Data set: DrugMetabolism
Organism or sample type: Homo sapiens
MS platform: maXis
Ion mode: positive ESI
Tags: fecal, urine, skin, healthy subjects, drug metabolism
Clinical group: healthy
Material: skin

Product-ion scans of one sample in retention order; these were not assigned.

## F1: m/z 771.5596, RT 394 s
99.0734/0.64,117.0866/1.11,195.1453/0.65,215.1449/0.72,227.1993/1.16,228.2005/0.84,255.2406/1.09,260.2445/0.91,291.2133/1.29,427.3175/0.69,571.3853/1.00,588.5365/0.66,589.5430/0.69,737.5101/0.66,767.4957/0.89,767.6086/0.89,768.5046/2.13,768.6045/1.84,769.5074/0.97,769.5594/1.73,769.6202/4.81,771.5599/100.00

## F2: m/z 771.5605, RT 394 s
166.1266/0.76,175.1341/0.66,195.1458/0.56,227.1945/0.76,233.1722/0.54,255.2262/0.81,260.2376/0.62,307.2656/0.73,543.3461/0.52,767.5065/1.05,767.6042/0.88,768.5110/1.51,768.6196/0.64,769.6207/2.49,771.5591/100.00

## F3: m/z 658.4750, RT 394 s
81.0239/22.97,115.1084/77.88,117.0858/22.13,173.1543/54.88,174.1492/11.49,175.1323/15.95,185.1315/28.93,214.1538/100.00,231.1950/10.64,232.1945/11.49,233.1770/13.40,243.1767/35.96,272.1942/18.93,272.6978/11.28,273.1692/10.64,313.1966/10.85,330.2435/16.60,407.3014/15.32,411.3644/30.86,412.3695/14.26,551.3325/12.34,658.4786/14.69

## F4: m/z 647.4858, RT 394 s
115.0712/15.47,115.1070/55.91,117.0858/100.00,118.0923/11.95,133.0846/13.35,135.0971/7.38,173.1516/76.61,175.1303/64.31,176.1317/8.09,177.1142/6.50,203.1634/9.31,231.1908/24.61,233.1739/32.69,234.1770/11.43,255.2374/5.98,333.2814/6.50,337.1009/8.79,349.2534/12.13,367.3591/17.40,644.4557/8.26,644.5858/10.55,645.4783/22.31

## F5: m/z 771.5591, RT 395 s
175.1296/1.10,227.2010/0.94,768.6014/0.84,769.6205/1.54,771.5596/100.00

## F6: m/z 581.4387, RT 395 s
108.0807/0.60,117.0868/0.95,173.1294/0.69,175.1294/0.76,227.2025/0.64,277.1794/0.82,293.2287/0.53,351.2250/0.60,388.1373/0.62,389.1973/0.55,429.2952/0.66,436.2679/0.62,442.3571/0.53,503.3174/0.53,546.9381/0.56,563.5047/0.87,565.1967/0.58,578.3909/1.55,578.4723/1.13,579.4379/1.86,579.5359/0.86,581.4383/100.00

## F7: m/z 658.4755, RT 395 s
81.0240/14.97,115.1057/59.13,117.0864/30.81,173.1499/100.00,174.1561/11.44,175.1322/27.29,185.1310/49.12,214.1525/95.41,227.2012/11.27,231.1939/34.50,232.1999/14.09,233.1726/14.78,243.1742/31.35,249.2068/10.39,272.6998/18.84,371.2481/10.57,411.3645/20.25,429.2772/15.14,449.3126/11.27,545.3727/10.57,655.4893/11.97,658.4770/11.97

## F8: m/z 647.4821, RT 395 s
99.0751/4.25,115.0707/16.05,115.1064/66.65,116.1140/5.95,117.0867/100.00,157.1179/7.23,173.1182/4.36,173.1516/45.39,174.1461/5.21,175.1297/74.17,203.1594/5.21,231.1943/12.65,233.1737/32.10,289.1895/5.84,291.2177/14.25,337.1092/7.86,349.2513/9.25,407.3058/5.31,644.4617/6.80,644.6022/5.21,645.4555/8.39,645.4849/11.37

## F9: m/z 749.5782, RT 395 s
117.0847/8.42,133.0818/6.59,137.1034/3.57,157.1192/5.11,166.1263/5.62,175.1300/5.31,197.1104/3.27,199.1677/8.78,224.1705/4.70,227.1994/84.13,228.2027/21.44,233.1741/6.89,253.1861/3.22,255.2311/100.00,256.2332/14.86,257.2372/3.47,283.2634/11.18,284.2656/4.70,389.2909/3.63,417.3270/3.98,555.4670/3.98,749.5670/10.21

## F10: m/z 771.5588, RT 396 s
227.1983/1.78,228.2023/0.66,767.6058/0.61,768.5076/0.56,769.6163/1.59,771.5600/100.00

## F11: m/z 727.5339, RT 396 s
133.0793/0.52,135.0981/0.51,186.1196/0.58,262.2495/1.25,546.5284/0.72,547.5360/0.50,708.5605/0.68,709.5800/0.57,724.4713/1.63,724.5557/0.77,725.4878/1.06,725.5872/0.81,727.5326/100.00

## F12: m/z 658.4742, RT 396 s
81.0239/14.71,115.1065/78.08,116.1135/14.71,117.0845/32.42,171.1384/11.97,173.1499/87.79,175.1309/42.65,185.1365/60.84,191.1651/12.22,214.1541/100.00,231.1919/34.67,233.1729/19.70,243.1755/86.04,272.1939/27.69,301.7159/16.46,347.2792/15.71,427.3022/13.96,429.2816/19.20,443.3189/11.72,655.4818/13.22,655.5298/18.20,658.4823/25.44

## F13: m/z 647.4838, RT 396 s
99.0729/6.27,101.0896/9.05,115.0713/7.24,115.1071/53.17,117.0859/100.00,118.0896/11.46,173.1516/51.27,174.1483/8.56,175.1305/49.58,176.1358/8.56,232.1878/6.63,233.1721/42.21,309.2825/5.67,337.1073/9.17,367.3626/6.03,465.3433/5.67,581.4248/6.27,643.4611/7.36,644.4510/9.17,644.4806/12.55,645.4601/10.38,645.4985/12.30

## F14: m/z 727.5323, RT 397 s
117.0859/0.51,227.2004/0.98,665.4595/0.60,723.5801/0.79,724.4875/1.24,724.5724/0.55,725.4741/0.54,725.5938/0.94,727.5340/100.00

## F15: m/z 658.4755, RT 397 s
81.0249/68.90,115.1075/63.87,117.0864/48.44,173.1508/100.00,175.1320/15.23,185.1338/48.22,186.1226/21.08,214.1540/86.62,215.1570/12.73,227.2025/16.49,231.1974/16.08,233.1724/29.64,243.1744/55.96,261.2012/13.15,269.7187/11.90,272.1981/14.61,272.7066/12.52,290.2426/12.52,427.2997/12.73,429.2812/21.08,446.3192/13.15,658.4713/13.57

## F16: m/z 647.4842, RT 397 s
99.0768/13.60,115.0714/10.97,115.1066/50.10,117.0870/100.00,118.0894/8.19,119.0912/8.50,159.1335/12.52,173.1521/47.29,175.1311/49.61,176.1329/11.13,231.1936/8.97,233.1748/40.97,283.2670/7.11,291.2144/9.43,337.1060/15.92,349.2560/13.29,407.2985/10.97,597.3875/6.96,612.5234/6.34,644.4725/10.51,645.4748/19.32,645.5070/13.13

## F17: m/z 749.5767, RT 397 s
99.0753/4.55,108.0811/5.76,115.0711/7.14,117.0853/15.66,145.0812/4.38,157.1224/3.80,166.1248/4.38,175.1297/10.82,177.1086/7.71,186.1190/6.45,199.1702/7.66,215.1441/4.14,227.1992/83.20,228.2017/18.54,229.2031/4.43,255.2310/100.00,256.2345/20.90,283.2618/23.78,284.2686/4.49,389.2833/5.76,505.3413/4.78,749.5775/7.71

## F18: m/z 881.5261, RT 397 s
117.0880/7.72,137.1046/7.01,166.1160/5.04,171.1323/9.77,175.1304/11.66,199.1693/5.91,227.1975/19.07,228.2013/9.69,233.1724/10.48,262.1922/10.40,283.2637/6.07,309.2785/31.37,310.2812/14.50,349.2581/7.01,427.3472/7.25,577.4368/11.19,819.6124/6.46,877.5697/6.93,877.6472/5.12,878.5677/9.53,879.5913/10.48,881.5246/100.00

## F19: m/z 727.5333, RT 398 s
227.2004/0.87,262.2566/0.50,724.4846/0.55,725.5939/1.06,727.5331/100.00

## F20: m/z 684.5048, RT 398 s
87.0395/6.25,99.0749/11.03,101.0902/6.32,108.0800/24.18,115.0706/20.75,115.1107/5.48,117.0859/52.47,118.0909/4.77,137.1030/23.34,157.1192/12.64,166.1265/13.09,175.1309/46.73,195.1464/5.16,204.1518/9.93,224.1695/5.16,233.1749/33.32,291.2203/9.48,349.2609/5.80,425.3159/5.29,541.3930/6.12,599.4321/5.09,684.5131/100.00

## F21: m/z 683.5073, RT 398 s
87.0374/3.02,99.0740/2.66,101.0870/2.42,108.0810/10.08,115.0706/5.26,116.0716/1.54,117.0857/17.85,118.0931/1.88,137.1026/7.56,166.1245/3.47,175.1284/15.69,195.1430/1.41,204.1502/3.02,233.1746/10.37,253.1872/2.21,291.2174/2.76,349.2519/2.42,367.2643/2.06,407.2956/1.35,483.3550/1.82,680.4509/4.48,683.5076/100.00

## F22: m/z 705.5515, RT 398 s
81.0650/4.76,97.0604/5.36,99.0748/9.52,108.0806/13.95,115.0715/12.96,117.0860/25.73,166.1223/9.72,175.1291/14.55,199.1630/7.28,227.1987/93.70,228.2030/11.51,233.1702/14.03,242.1828/4.50,255.2308/100.00,256.2323/10.25,262.1959/6.09,283.2627/16.20,291.2146/8.47,555.4626/4.96,599.4917/4.50,679.4587/4.83,705.5452/9.19

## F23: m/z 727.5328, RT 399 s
227.1988/3.00,228.1986/0.67,262.2542/0.98,307.2642/0.58,546.5186/1.07,708.5769/1.19,709.5782/0.73,724.4883/0.79,724.5718/0.81,725.5814/0.55,727.5329/100.00

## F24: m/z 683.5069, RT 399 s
87.0376/3.63,99.0754/4.07,101.0906/3.67,108.0813/5.25,115.0702/4.53,116.0765/1.27,117.0854/13.81,137.1033/4.91,157.1192/2.98,166.1253/6.31,175.1309/11.92,195.1444/2.13,204.1539/2.55,233.1724/7.17,262.1927/1.65,281.2495/1.50,291.2126/3.21,349.2557/1.54,366.1431/1.73,483.3503/2.19,680.4517/2.89,683.5073/100.00

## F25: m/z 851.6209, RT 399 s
99.0742/39.23,101.0912/30.79,108.0812/31.96,115.0698/54.44,117.0862/90.77,137.1033/29.98,157.1202/29.98,166.1263/59.33,171.1361/21.40,175.1299/92.58,195.1465/20.08,204.1527/65.14,233.1741/100.00,262.1953/73.05,291.2147/55.37,292.2205/20.08,349.2603/20.74,367.2672/28.27,425.3069/28.54,483.3486/20.47,599.4371/22.46,849.5434/31.30

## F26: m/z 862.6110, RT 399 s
115.0694/35.52,117.0876/39.72,157.1181/28.03,175.1297/38.35,186.1222/50.15,215.1424/53.42,233.1725/23.39,244.1656/40.36,273.1852/51.12,302.2059/31.40,447.2903/24.98,505.3388/34.25,563.3778/25.07,621.4161/41.21,679.4565/34.03,737.5130/23.71,795.5457/30.03,858.5871/30.25,859.0811/28.25,859.6041/100.00,860.0719/30.35,860.6021/37.62

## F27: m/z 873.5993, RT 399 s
101.0947/1.67,171.1335/4.87,186.1205/4.10,227.1998/22.60,228.2024/4.07,309.2780/5.64,389.2635/2.40,505.3342/4.77,563.3759/2.64,564.3929/2.07,622.4256/2.40,725.4763/4.24,737.4998/3.27,795.5453/2.44,854.5950/2.04,869.5776/4.00,870.1196/2.67,870.5736/3.60,870.6448/5.77,871.1250/12.38,871.6288/10.55,873.6027/100.00

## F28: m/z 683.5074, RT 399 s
87.0376/3.08,99.0754/3.02,101.0905/4.07,108.0794/8.78,115.0702/4.14,117.0856/17.52,137.1034/4.08,157.1197/4.42,159.1358/1.57,166.1237/4.77,175.1297/12.63,177.1089/1.81,195.1459/1.35,204.1503/2.35,224.1649/1.69,233.1738/9.42,291.2167/4.02,349.2625/1.54,367.2642/1.49,425.3112/2.46,541.3936/1.38,683.5069/100.00

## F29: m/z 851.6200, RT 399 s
87.0379/18.40,99.0749/16.00,101.0914/29.20,108.0817/39.28,115.0710/32.32,117.0867/65.19,137.1038/50.54,157.1199/28.15,166.1248/43.60,171.1368/20.17,175.1307/100.00,176.1332/13.60,195.1446/27.20,204.1523/44.48,231.1587/13.68,233.1735/99.76,262.1975/47.68,291.2163/58.06,320.2381/26.07,349.2627/14.07,367.2693/20.80,425.3071/13.35

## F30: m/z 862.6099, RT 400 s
101.0903/50.88,117.0847/83.74,159.1338/36.35,175.1292/69.38,186.1214/100.00,215.1441/68.41,233.1700/57.47,243.1563/39.94,244.1648/83.35,273.1852/89.50,302.2080/56.20,331.2380/38.65,389.2560/45.97,447.3009/56.20,505.3363/50.29,563.3776/45.56,621.4153/46.41,679.4586/48.56,737.5042/37.35,795.5436/47.12,859.0785/45.68,859.5820/90.82

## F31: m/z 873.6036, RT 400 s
117.0871/2.46,157.0976/1.96,186.1219/2.87,227.1982/7.59,309.2792/2.87,447.3003/1.90,505.3299/2.34,563.3741/2.16,577.4477/1.72,619.3926/1.57,621.4176/2.54,679.4588/1.88,680.4603/2.02,725.4735/2.10,737.5008/3.27,853.5840/2.99,869.5933/3.15,870.1050/3.23,870.6096/5.33,871.1202/8.88,871.6240/12.94,873.6019/100.00

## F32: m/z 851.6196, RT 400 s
87.0383/14.11,99.0752/21.77,101.0903/26.05,108.0810/26.98,115.0701/29.54,117.0862/49.54,137.1039/28.76,157.1190/26.32,159.1352/12.83,166.1257/31.37,175.1304/82.28,195.1465/14.58,204.1519/41.63,233.1730/100.00,262.1945/55.71,291.2167/52.10,291.7181/18.43,320.2383/13.39,349.2586/21.20,367.2694/12.01,407.2989/10.13,425.3145/12.40

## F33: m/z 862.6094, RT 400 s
115.0709/40.99,117.0859/77.69,157.0985/46.24,157.1178/50.34,175.1309/100.00,186.1208/89.84,215.1441/76.66,233.1729/56.05,244.1637/89.65,273.1873/78.91,302.2072/51.81,331.2282/69.48,447.2962/61.62,505.3358/66.75,563.3773/45.56,621.4271/45.21,679.4645/71.29,737.4965/53.08,795.5469/43.51,858.5769/40.99,859.0775/44.19,859.5835/44.07

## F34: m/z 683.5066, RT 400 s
87.0397/1.64,99.0736/2.22,101.0910/1.43,108.0812/5.14,115.0724/3.11,117.0860/7.54,137.1030/5.90,157.1206/1.52,166.1261/1.64,175.1293/12.52,176.1305/1.43,195.1437/1.11,204.1539/2.33,227.1989/4.07,233.1713/4.53,291.2138/1.43,307.2555/0.93,349.2589/0.93,367.2700/1.11,599.4399/0.93,680.5596/1.74,683.5063/100.00

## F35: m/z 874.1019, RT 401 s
99.0743/1.62,157.1004/1.59,157.1161/1.36,175.1288/1.87,186.1196/2.25,227.1969/2.95,302.2035/1.31,447.2903/2.23,505.3403/2.16,563.3846/2.04,621.4272/2.21,679.4651/2.16,737.5030/1.79,795.5381/2.04,853.5867/1.92,869.6174/1.70,870.6259/2.91,871.1207/9.11,871.6277/11.17,872.1262/7.55,872.5920/25.18,874.1031/100.00

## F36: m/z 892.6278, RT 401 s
101.0913/37.11,117.0869/60.21,157.1193/28.71,175.1315/61.23,186.1217/100.00,215.1436/48.10,233.1737/40.19,244.1656/57.42,273.1873/93.26,302.2072/62.26,331.2286/63.53,389.2534/46.44,447.3073/48.46,505.3342/49.76,563.3761/34.30,621.4156/43.87,737.5007/39.55,795.5457/29.20,862.6140/34.30,863.1146/36.74,863.6130/36.47,889.6555/33.94

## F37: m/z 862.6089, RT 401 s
101.0910/45.31,115.0707/33.57,117.0866/87.40,157.1188/46.12,175.1299/87.55,186.1211/90.77,215.1425/71.78,233.1731/52.93,244.1640/100.00,273.1847/75.68,302.2068/71.58,331.2278/38.26,360.2460/31.54,389.2556/43.31,447.2941/32.71,505.3355/40.62,563.3788/52.54,621.4176/38.38,679.4598/44.48,737.5007/46.44,858.5759/29.74,859.0808/29.25

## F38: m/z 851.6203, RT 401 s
87.0387/10.58,99.0744/18.44,101.0911/22.47,108.0801/39.60,115.0707/32.86,117.0862/62.16,137.1030/40.99,157.1191/34.72,166.1251/20.76,175.1310/100.00,195.1463/18.03,204.1523/32.86,215.1627/12.41,233.1737/93.70,262.1960/39.26,291.2171/58.20,320.2380/15.01,320.7413/15.05,349.2579/18.20,407.3010/10.78,425.3087/15.39,483.3512/12.90

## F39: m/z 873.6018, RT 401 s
171.1341/1.43,175.1296/2.31,186.1207/1.19,215.1456/1.99,244.1688/1.31,389.2457/2.10,447.3015/2.64,505.3337/2.27,563.3807/2.43,621.4144/2.19,679.4598/1.20,680.4658/1.41,737.5056/1.98,795.5362/2.25,853.5839/2.07,863.1193/1.04,869.6245/1.78,870.6173/2.52,870.6850/1.31,871.1239/8.78,871.6257/10.87,873.6019/100.00

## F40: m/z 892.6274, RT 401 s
99.0754/32.64,101.0913/37.45,117.0866/60.60,157.1191/39.67,175.1309/47.46,186.1219/69.29,215.1445/50.44,233.1753/60.84,244.1660/91.16,273.1866/100.00,302.2076/67.09,331.2282/72.17,360.2496/41.21,447.2981/62.40,505.3347/39.53,563.3757/55.03,621.4206/65.82,679.4584/39.40,737.4998/58.11,862.6157/78.42,863.1123/30.69,889.6705/36.67

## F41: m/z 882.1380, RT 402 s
99.0754/19.04,101.0913/21.00,108.0814/19.24,115.0704/12.76,117.0866/56.84,137.1039/32.37,157.1184/29.83,158.1228/12.27,159.1348/18.25,175.1319/87.94,195.1465/19.63,204.1527/30.71,227.1979/26.20,233.1751/100.00,262.1943/38.48,291.2161/36.40,320.2386/12.17,320.7393/18.74,349.2609/19.24,483.3452/13.44,851.6221/15.60,880.6058/13.84

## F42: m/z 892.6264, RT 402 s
101.0906/43.77,117.0857/55.22,157.1178/44.97,159.1355/43.38,175.1293/95.90,186.1218/72.02,215.1416/73.14,233.1734/79.20,244.1640/88.57,273.1882/100.00,302.2085/84.28,302.7101/43.77,331.2275/85.69,360.2482/47.75,389.2693/91.65,447.2960/58.40,505.3418/52.15,563.3895/56.74,621.4193/68.75,862.6136/83.30,863.1120/73.24,889.6543/47.75

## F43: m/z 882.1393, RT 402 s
101.0898/18.36,108.0802/35.96,115.0717/33.20,117.0857/40.97,137.1035/34.06,157.1187/18.26,159.1348/17.98,166.1255/26.29,175.1306/100.00,195.1486/28.20,204.1527/19.68,233.1736/78.61,262.1897/26.95,271.1976/16.47,291.2158/52.39,291.7207/18.54,320.2357/19.68,320.7386/16.17,349.2567/26.49,378.2776/21.57,407.3002/24.98,880.5822/16.17

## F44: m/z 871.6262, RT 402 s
117.0850/23.60,175.1323/15.14,186.1214/23.42,215.1453/15.77,227.1950/12.25,244.1633/16.04,273.1858/10.63,302.2063/13.33,389.2555/14.23,447.2888/23.42,505.3307/22.88,563.3731/18.92,621.4202/27.58,679.4623/15.85,737.5018/29.36,795.5449/14.68,853.5856/17.12,867.6144/48.56,868.6221/57.39,869.6432/28.38,870.1138/11.80,871.6255/100.00

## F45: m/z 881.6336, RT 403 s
87.0387/15.78,99.0742/20.45,101.0904/34.08,108.0826/19.75,115.0703/30.05,117.0858/59.18,137.1035/20.24,157.1196/33.79,159.1345/19.89,166.1248/27.39,175.1310/82.57,204.1503/29.57,233.1724/100.00,262.1950/64.70,291.2158/74.61,291.7196/17.59,320.2382/25.81,320.7383/20.65,349.2582/19.54,378.2804/16.97,378.7801/15.86,387.2870/19.96

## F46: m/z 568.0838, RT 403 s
87.0385/16.15,99.0756/16.15,101.0916/8.42,108.0803/74.37,115.0706/20.58,117.0869/100.00,135.1014/5.51,137.1018/36.65,157.1157/5.97,166.1236/27.47,175.1297/70.21,204.1494/7.27,233.1755/40.62,273.2080/6.27,291.2179/14.99,309.2263/6.43,367.2721/6.73,411.3552/13.62,425.3179/9.26,483.3498/10.10,485.3842/26.93,486.3785/13.62

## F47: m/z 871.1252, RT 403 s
117.0859/14.00,157.1020/10.77,159.1349/10.90,175.1318/12.78,186.1194/11.10,215.1443/11.24,227.1995/13.73,233.1734/13.53,389.2579/13.73,447.2966/14.14,505.3262/11.44,563.3726/15.48,621.4139/14.33,679.4609/19.98,737.5013/11.64,738.4853/9.15,795.5421/16.49,853.5914/12.99,867.6189/38.89,868.6259/41.11,869.6100/11.44,871.1224/100.00

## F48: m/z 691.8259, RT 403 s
81.0248/24.95,87.0378/51.51,108.0817/100.00,115.0715/23.34,117.0870/89.36,137.1019/63.57,157.1151/51.12,159.1326/23.54,166.1271/66.60,175.1297/57.13,195.1471/64.60,195.8059/26.95,206.1367/21.94,215.1490/28.78,224.1673/29.79,233.1724/80.27,235.1599/24.15,244.1639/23.74,273.1855/35.40,291.2195/32.59,447.2950/37.23,505.3297/32.20

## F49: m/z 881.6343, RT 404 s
99.0744/26.20,101.0909/31.32,108.0802/17.96,115.0700/19.10,117.0860/77.73,137.1035/36.52,157.1197/25.24,159.1339/19.79,175.1301/86.82,195.1467/24.71,204.1514/24.17,233.1728/100.00,262.1960/66.70,291.2152/86.82,320.2330/21.40,349.2585/40.04,358.2658/16.00,378.2827/16.61,541.3915/15.20,851.6157/15.53,852.1220/18.91,879.5810/18.70

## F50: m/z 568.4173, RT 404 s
87.0372/31.96,99.0758/14.26,101.0903/16.96,108.0812/66.85,115.0698/22.17,117.0865/100.00,137.1039/48.90,157.1186/17.60,166.1254/33.25,175.1300/80.66,204.1517/16.54,231.1597/6.68,233.1741/35.03,234.1778/7.75,262.1932/7.50,291.2152/21.35,411.3626/29.35,425.3138/9.29,483.3567/6.68,485.3795/23.72,486.3811/10.19,486.4147/6.27

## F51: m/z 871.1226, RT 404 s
99.0746/10.80,101.0904/11.02,157.1001/12.95,175.1296/17.24,186.1228/20.96,227.1978/12.95,255.2335/12.95,302.2049/10.02,389.2521/14.45,447.2940/19.89,505.3353/17.81,563.3765/23.39,621.4229/20.10,679.4597/22.96,737.5004/19.46,795.5381/17.96,853.5946/10.44,867.6187/44.63,868.6295/25.02,869.1436/10.02,869.6163/17.24,871.1259/100.00

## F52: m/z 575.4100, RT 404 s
81.0255/36.84,99.0736/32.54,108.0810/100.00,115.0702/27.51,117.0874/50.98,137.1034/65.09,157.1213/22.01,166.1245/73.93,175.1291/57.42,195.1451/28.47,195.8021/25.83,214.1356/22.96,215.1523/34.45,233.1745/43.77,244.1623/19.14,264.1802/18.42,389.2514/26.07,411.3582/18.66,412.3612/32.30,505.3381/19.37,573.4470/21.77,575.4129/22.96

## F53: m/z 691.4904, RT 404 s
99.0760/34.74,108.0810/47.34,115.0706/45.09,117.0861/89.36,137.1014/30.25,157.1197/40.62,166.1250/96.92,175.1299/100.00,186.1221/34.45,195.1468/41.46,195.8045/71.14,215.1510/41.46,233.1723/93.26,244.1642/42.29,264.1795/34.74,291.2144/54.35,389.2508/35.30,447.2875/50.15,505.3315/36.96,563.3728/44.26,621.4164/49.02,680.4689/30.25

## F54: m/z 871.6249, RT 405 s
117.0872/8.84,157.0987/6.57,175.1319/11.16,186.1227/11.07,227.1994/18.94,244.1677/8.10,273.1847/11.11,302.2108/9.54,447.2939/12.22,505.3323/10.14,563.3748/9.49,621.4213/12.41,679.4692/10.65,737.4949/8.66,795.5393/8.75,796.5460/6.81,853.5826/8.89,863.1119/8.57,867.6224/14.03,868.6580/16.77,869.5742/7.45,871.6263/100.00

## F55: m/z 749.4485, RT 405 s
99.0755/3.17,117.0857/9.45,137.1019/3.92,157.1154/4.41,159.1342/3.17,166.1234/5.11,171.1339/9.17,175.1317/5.68,186.1248/3.39,195.8006/3.42,227.1973/7.34,233.1709/4.41,244.1602/5.47,279.1980/2.65,281.2468/3.99,447.2877/2.93,621.4286/4.16,737.5036/3.10,746.5257/2.79,747.4538/2.86,747.5340/4.73,749.4482/100.00

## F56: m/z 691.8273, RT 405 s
87.0378/61.28,99.0741/33.54,108.0799/88.53,115.0693/32.25,117.0874/100.00,137.1009/92.19,157.1191/37.01,166.1265/60.16,175.1286/75.34,186.1219/40.26,195.1475/47.41,214.1559/33.11,215.1433/74.46,224.1673/34.20,233.1749/93.07,244.1669/34.20,273.1913/52.83,317.8895/33.98,349.2617/26.61,505.3379/53.47,563.3739/30.08,679.4620/39.18

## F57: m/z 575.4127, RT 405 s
81.0233/22.19,99.0757/34.20,108.0806/100.00,115.0723/32.10,117.0873/90.09,137.1017/49.88,157.1077/25.32,166.1232/29.76,175.1311/52.73,186.1207/23.50,195.1461/59.81,195.8010/38.11,204.1558/26.37,215.1463/33.69,233.1700/37.33,244.1626/32.64,291.2122/28.20,389.2494/44.12,447.2947/45.17,505.3343/32.64,573.4211/21.41,575.4064/43.09

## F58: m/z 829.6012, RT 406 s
97.0966/1.34,171.1348/1.31,215.1482/1.91,227.1913/2.48,228.2014/3.26,233.1738/1.24,247.1557/1.27,309.2800/2.19,389.3134/1.45,411.3691/1.38,650.5839/1.63,668.5764/2.76,773.6487/1.70,825.5510/1.66,825.5920/1.66,825.6496/2.12,826.0809/1.31,826.5792/1.91,826.6497/3.79,827.5836/2.55,827.6556/2.55,829.5999/100.00

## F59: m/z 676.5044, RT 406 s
99.0752/11.54,101.0892/18.02,115.0695/11.13,115.1077/63.13,117.0869/100.00,118.0889/12.15,173.1522/53.66,174.1523/9.52,175.1305/39.06,177.1094/10.73,199.1688/16.39,203.1635/17.61,227.2078/9.72,233.1710/50.59,282.2377/8.70,291.2172/29.57,307.2594/12.35,337.1007/19.84,365.1375/20.24,380.7476/8.50,465.3431/8.30,673.4993/9.52

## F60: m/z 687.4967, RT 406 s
81.0243/16.35,87.0378/11.09,99.0742/21.74,101.0908/16.97,108.0808/47.27,115.0704/25.12,115.1071/13.40,117.0866/100.00,137.1026/22.90,157.1195/15.81,166.1253/26.25,173.1508/22.01,175.1304/75.98,176.1357/10.64,185.1332/8.28,195.1446/16.39,214.1545/20.23,215.1472/15.42,233.1736/61.43,243.1762/18.04,272.1991/10.51,291.2173/23.83
